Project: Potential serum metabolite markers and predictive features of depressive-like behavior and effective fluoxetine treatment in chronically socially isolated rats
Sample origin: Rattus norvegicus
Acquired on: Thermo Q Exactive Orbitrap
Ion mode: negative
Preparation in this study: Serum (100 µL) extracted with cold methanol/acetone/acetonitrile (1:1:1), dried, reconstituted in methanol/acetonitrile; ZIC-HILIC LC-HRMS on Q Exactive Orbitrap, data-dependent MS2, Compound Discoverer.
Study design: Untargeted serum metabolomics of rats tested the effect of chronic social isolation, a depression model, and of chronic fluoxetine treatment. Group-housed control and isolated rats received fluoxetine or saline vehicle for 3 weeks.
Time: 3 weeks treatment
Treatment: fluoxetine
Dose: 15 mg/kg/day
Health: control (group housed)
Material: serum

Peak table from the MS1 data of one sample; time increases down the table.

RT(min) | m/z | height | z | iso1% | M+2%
7.73 | 180.8428 | 8.0e4 | - | - | -
7.73 | 374.0642 | 8.0e4 | - | - | -
7.73 | 415.9986 | 6.8e4 | - | - | -
7.73 | 409.2358 | 6.7e4 | 1 | 19 | -
7.73 | 417.9965 | 6.2e4 | - | - | -
7.73 | 303.6811 | 6.1e4 | - | - | -
7.73 | 288.9750 | 5.9e4 | - | - | -
7.73 | 372.0663 | 5.7e4 | - | - | -
7.73 | 265.8522 | 5.6e4 | - | - | -
7.73 | 267.8502 | 5.1e4 | - | - | -
7.73 | 215.0026 | 4.6e4 | - | - | -
7.73 | 398.0344 | 4.2e4 | - | - | -
7.73 | 343.7209 | 4.1e4 | - | - | -
7.73 | 279.7557 | 4.1e4 | - | - | -
7.73 | 309.1108 | 3.9e4 | - | - | -
7.73 | 308.6760 | 3.5e4 | - | - | -
7.73 | 358.0519 | 2.8e4 | - | - | -
7.73 | 407.2204 | 2.2e4 | - | - | -
7.79 | 447.0594 | 2.5e5 | - | - | -
7.79 | 347.0168 | 2.3e5 | - | - | -
7.79 | 345.0189 | 2.2e5 | - | - | -
7.79 | 274.0027 | 2.0e5 | - | - | -
7.79 | 345.7187 | 9.7e4 | - | - | -
7.79 | 395.0167 | 6.5e4 | - | - | -
7.79 | 347.7163 | 6.3e4 | - | - | -
7.79 | 301.7698 | 4.5e4 | - | - | -
7.79 | 379.7864 | 1.8e4 | - | - | -
7.79 | 374.0275 | 1.4e4 | - | - | -
7.84 | 287.0077 | 4.7e5 | - | - | -
7.84 | 135.0311 | 7.5e4 | - | - | -
7.84 | 193.0359 | 5.1e4 | - | - | -
7.84 | 199.8242 | 4.8e4 | - | - | -
7.84 | 93.0101 | 4.4e4 | - | - | -
7.84 | 152.0012 | 1.0e4 | - | - | -
7.90 | 365.1352 | 3.0e5 | - | - | -
7.90 | 170.9978 | 2.6e5 | - | - | -
7.90 | 73.0296 | 1.8e5 | - | - | -
7.90 | 304.0131 | 9.8e4 | - | - | -
7.90 | 207.9946 | 6.8e4 | - | - | -
7.90 | 245.0932 | 2.2e4 | - | - | -
